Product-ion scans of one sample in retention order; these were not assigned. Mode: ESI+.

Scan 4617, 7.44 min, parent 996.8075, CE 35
105.0699,406 / 109.1010,878 / 119.0857,478 / 121.1011,807 / 125.0959,421 / 131.0853,623 / 157.1011,404 / 251.9886,426 / 261.2217,540 / 277.2161,944 / 382.7942,532 / 455.3893,488 / 467.3740,999 / 488.2947,470 / 505.3526,531 / 507.4058,560 / 589.4814,468 / 601.5208,639 / 628.1642,448 / 695.2939,470 / 767.6188,834 / 867.7116,541

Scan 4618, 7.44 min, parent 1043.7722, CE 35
113.9592,113 / 121.1010,121 / 125.0004,122 / 139.0563,157 / 161.9216,133 / 162.0123,128 / 185.0981,153 / 476.3156,183 / 672.2341,184 / 715.0733,186 / 720.6009,176 / 956.6830,999 / 1026.7534,264

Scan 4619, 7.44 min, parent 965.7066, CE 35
277.2162,52 / 278.2189,42 / 317.2087,42 / 335.2201,70 / 565.3887,50 / 653.4752,159 / 707.4849,69 / 708.4926,57 / 725.4968,181 / 737.4956,103 / 764.5919,92 / 779.5812,52 / 789.5309,55 / 795.5746,50 / 807.5747,41 / 825.5793,53 / 847.6030,58 / 859.6051,191 / 877.6136,999 / 929.6840,75 / 947.6938,360 / 965.7043,848

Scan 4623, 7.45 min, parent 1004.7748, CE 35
105.0697,261 / 107.0855,393 / 109.1010,399 / 119.0856,297 / 121.9300,230 / 126.8364,249 / 133.0642,303 / 133.0851,315 / 147.8855,329 / 194.1462,326 / 226.0010,302 / 277.2154,696 / 464.8731,353 / 470.9197,379 / 491.9592,346 / 615.4994,759 / 750.6785,353 / 796.3718,422 / 870.9019,427 / 933.7086,377 / 1004.7817,999

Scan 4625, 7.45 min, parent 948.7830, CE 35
335.2199,31 / 565.3867,48 / 581.3820,65 / 590.4841,27 / 612.4705,36 / 637.4811,86 / 653.4752,50 / 667.4565,30 / 669.4714,39 / 768.6213,26 / 777.5272,39 / 831.6085,37 / 833.6247,40 / 849.6201,37 / 860.6145,46 / 861.6215,999 / 868.7092,40 / 878.6311,28 / 878.7228,27 / 896.7409,35 / 931.6996,266 / 932.7014,35

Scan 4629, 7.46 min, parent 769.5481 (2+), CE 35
133.0858,999 / 161.1170,93 / 173.4619,583 / 177.1122,503 / 184.0734,505 / 199.1254,106 / 207.6382,76 / 221.1384,249 / 283.1752,69 / 309.1915,92 / 341.3420,235 / 353.2177,104 / 385.3691,99 / 761.0344,118 / 761.5369,150 / 769.5533,360 / 960.5945,70 / 1004.6170,91 / 1048.6454,86 / 1213.8701,78 / 1344.9495,87 / 1345.9626,89

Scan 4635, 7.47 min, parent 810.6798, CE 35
124.9998,71 / 184.0735,999

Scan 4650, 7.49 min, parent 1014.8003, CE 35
109.1013,232 / 120.0337,183 / 140.8559,282 / 144.9180,205 / 149.0961,224 / 282.6859,249 / 380.7677,303 / 443.5256,310 / 639.0716,289 / 657.3939,302 / 787.0118,287 / 873.2672,297 / 1014.7963,999

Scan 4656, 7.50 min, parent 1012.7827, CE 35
101.0673,32 / 109.1012,54 / 111.0917,67 / 131.9879,38 / 132.0146,39 / 133.0859,51 / 135.1167,47 / 137.1332,39 / 191.1452,46 / 277.2156,53 / 338.3710,50 / 603.5331,113 / 685.0645,56 / 705.5203,61 / 715.5464,58 / 716.5540,63 / 730.5287,73 / 897.7662,70 / 1012.7850,999

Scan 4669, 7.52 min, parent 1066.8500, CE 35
117.0316,617 / 135.1178,627 / 135.8245,679 / 143.0371,683 / 143.9935,584 / 147.0569,735 / 151.9437,702 / 155.0567,642 / 170.8777,695 / 222.1989,808 / 272.1522,865 / 281.8493,892 / 569.0507,889 / 651.8016,999 / 676.4927,894

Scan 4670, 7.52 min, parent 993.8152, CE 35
100.1151,429 / 105.0699,679 / 107.0854,465 / 116.9452,501 / 120.8999,654 / 121.1375,526 / 122.1400,547 / 122.9770,591 / 143.1309,773 / 144.0000,594 / 160.7986,705 / 185.2217,723 / 235.1567,937 / 264.2000,824 / 293.7596,999 / 356.9860,983 / 376.4105,909 / 392.8487,907 / 410.2823,930 / 457.8546,882

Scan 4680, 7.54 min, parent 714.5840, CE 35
89.0600,327 / 167.9947,302 / 209.1521,315 / 234.9621,269 / 283.2649,402 / 285.2447,278 / 339.2908,352 / 367.3394,999 / 408.2563,293 / 521.4603,588

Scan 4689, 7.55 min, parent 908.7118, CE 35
93.0696,38 / 95.0855,95 / 105.0702,32 / 107.0853,34 / 109.1012,46 / 114.8964,31 / 130.0070,41 / 133.0861,51 / 158.8866,39 / 167.9830,44 / 224.9955,44 / 612.4693,66 / 622.3667,59 / 908.7023,999

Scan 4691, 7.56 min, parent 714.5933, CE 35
89.0602,383 / 109.9092,195 / 133.0868,349 / 147.9602,219 / 165.0943,217 / 173.0258,224 / 283.2651,507 / 367.3404,999 / 382.3595,228 / 520.0531,216 / 521.4604,596 / 594.9407,236

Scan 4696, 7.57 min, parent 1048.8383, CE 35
112.1301,112 / 151.8162,115 / 203.1729,175 / 277.2162,389 / 309.2790,999 / 357.7363,143 / 402.4211,139 / 585.1854,187 / 615.4995,570 / 627.4610,257 / 637.7478,152 / 938.6778,180

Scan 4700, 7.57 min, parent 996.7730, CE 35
107.0855,427 / 109.1012,999 / 117.0694,410 / 121.1012,604 / 125.0402,553 / 156.9846,468 / 245.2717,573 / 309.2607,700 / 349.3195,575 / 406.0132,600 / 513.3757,563 / 561.6409,675 / 563.6017,775 / 589.4823,940 / 601.5311,597 / 613.4839,640 / 638.1978,618 / 688.2050,666 / 699.7623,665 / 767.6171,806 / 782.8466,619 / 867.7032,887

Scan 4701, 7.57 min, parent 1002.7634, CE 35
119.0855,85 / 121.1011,85 / 138.8546,84 / 444.9983,122 / 583.6102,128 / 914.6769,202 / 1002.7592,999

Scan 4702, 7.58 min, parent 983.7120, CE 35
109.1009,119 / 119.0850,85 / 209.8331,117 / 311.8918,114 / 324.8801,103 / 334.0266,123 / 407.7831,127 / 420.1805,116 / 445.4330,110 / 509.3478,137 / 647.3749,128 / 651.8261,113 / 664.7396,121 / 689.5280,164 / 895.6184,281 / 931.0807,117 / 965.6924,240 / 983.7182,999

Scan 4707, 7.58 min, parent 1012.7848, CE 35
104.8622,345 / 105.0699,506 / 119.0853,465 / 121.1017,469 / 204.1142,647 / 239.0334,616 / 287.3288,619 / 313.2732,738 / 317.2469,651 / 439.5258,698 / 467.3753,803 / 471.9094,607 / 566.8069,592 / 575.5034,999 / 616.4133,715 / 806.4206,679

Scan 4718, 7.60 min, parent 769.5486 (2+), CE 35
133.0858,999 / 161.1176,91 / 173.4617,994 / 177.1122,469 / 184.0733,109 / 199.1255,150 / 207.6384,117 / 221.1382,279 / 225.4712,92 / 243.1525,90 / 265.1650,93 / 341.3423,181 / 385.3690,137 / 388.0339,91 / 735.8618,95 / 761.5357,120 / 769.5482,452 / 833.2809,98 / 960.5874,96 / 1004.6234,118 / 1136.7023,129 / 1344.9429,128

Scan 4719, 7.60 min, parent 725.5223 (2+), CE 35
133.0858,999 / 173.4544,185 / 173.4638,611 / 175.0969,76 / 177.1122,450 / 199.1249,132 / 221.1385,277 / 229.6519,97 / 265.1658,75 / 283.1750,75 / 309.1908,78 / 341.3422,165 / 353.2179,78 / 385.3671,131 / 427.3043,94 / 691.5508,68 / 717.5093,118 / 725.5226,145 / 1005.6301,86 / 1124.8219,117 / 1125.8282,70 / 1212.8849,71

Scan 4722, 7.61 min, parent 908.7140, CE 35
95.0856,40 / 100.8878,38 / 105.0698,43 / 109.1011,44 / 110.1125,41 / 117.1239,38 / 119.0855,38 / 121.1013,62 / 124.1621,49 / 133.0859,120 / 150.8958,44 / 154.0048,50 / 211.0648,63 / 227.2508,67 / 318.3880,61 / 399.2502,60 / 526.2144,66 / 547.4688,86 / 723.4389,113 / 908.7004,999

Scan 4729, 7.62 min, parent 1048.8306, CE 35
135.1166,26 / 144.9603,20 / 277.2164,72 / 309.2790,999 / 309.3099,27 / 451.2192,26 / 615.4987,87 / 627.4646,33 / 768.4916,27 / 803.7476,29 / 1048.8228,328

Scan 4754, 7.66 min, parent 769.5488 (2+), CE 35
131.0702,72 / 133.0858,893 / 134.0897,60 / 173.4615,999 / 177.1121,434 / 221.1386,243 / 309.1911,110 / 341.3429,115 / 353.2178,62 / 385.3685,111 / 485.5362,63 / 556.1877,61 / 588.4823,65 / 601.2593,78 / 761.5347,166 / 769.5502,267 / 916.5759,73 / 1031.6210,68 / 1049.6505,69 / 1300.9204,84 / 1301.9425,101 / 1345.9614,82

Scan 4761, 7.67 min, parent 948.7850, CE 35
95.0854,682 / 109.1011,500 / 133.0858,936 / 133.1013,438 / 177.1121,426 / 243.2110,429 / 261.2211,488 / 277.2166,802 / 293.2112,412 / 531.4063,409 / 573.4872,565 / 591.4968,631 / 601.5187,425 / 611.4688,397 / 613.4800,785 / 629.4698,403 / 778.5716,417 / 851.7057,666 / 860.6077,685 / 895.7366,760 / 930.6870,999 / 931.6959,520

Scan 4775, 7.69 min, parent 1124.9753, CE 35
133.0857,68 / 177.1121,47 / 560.5013,999 / 587.4645,258 / 1107.7909,27

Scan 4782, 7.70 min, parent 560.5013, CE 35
173.4622,18 / 560.5014,999

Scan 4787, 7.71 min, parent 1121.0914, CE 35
252.2687,102 / 253.2725,34 / 264.2688,999 / 265.2721,298 / 282.2794,103 / 283.2827,30 / 457.9732,23 / 490.4987,23 / 502.4997,47 / 503.5036,27 / 520.5096,496 / 521.5129,494

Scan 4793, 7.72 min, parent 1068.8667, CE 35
105.0431,393 / 127.9971,424 / 229.1929,544 / 292.0338,595 / 418.8151,645 / 467.5706,563 / 479.9587,816 / 525.9762,634 / 669.5000,699 / 874.5486,999 / 908.3572,627 / 925.6458,604 / 974.5544,686 / 1026.7626,603 / 1042.9349,643 / 1068.8634,724

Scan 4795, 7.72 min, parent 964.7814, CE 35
105.0697,418 / 107.0854,551 / 109.1010,999 / 119.0854,444 / 121.1011,702 / 133.0858,612 / 135.1168,545 / 147.1167,468 / 277.2162,743 / 293.2115,725 / 339.2906,527 / 491.3730,438 / 493.3896,789 / 533.4207,526 / 547.4001,500 / 573.4887,657 / 589.4815,531 / 601.5185,535 / 613.4825,926 / 615.4971,709 / 617.5127,420 / 851.7106,407

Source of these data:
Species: Homo sapiens
MS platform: Obitrap ID-X Tribrid
Clinical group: deceased body donor
Method: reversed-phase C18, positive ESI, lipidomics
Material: tibial bone
Time: 2-10 days (fresh, pre-placement)
Decomposition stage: Fresh
Title: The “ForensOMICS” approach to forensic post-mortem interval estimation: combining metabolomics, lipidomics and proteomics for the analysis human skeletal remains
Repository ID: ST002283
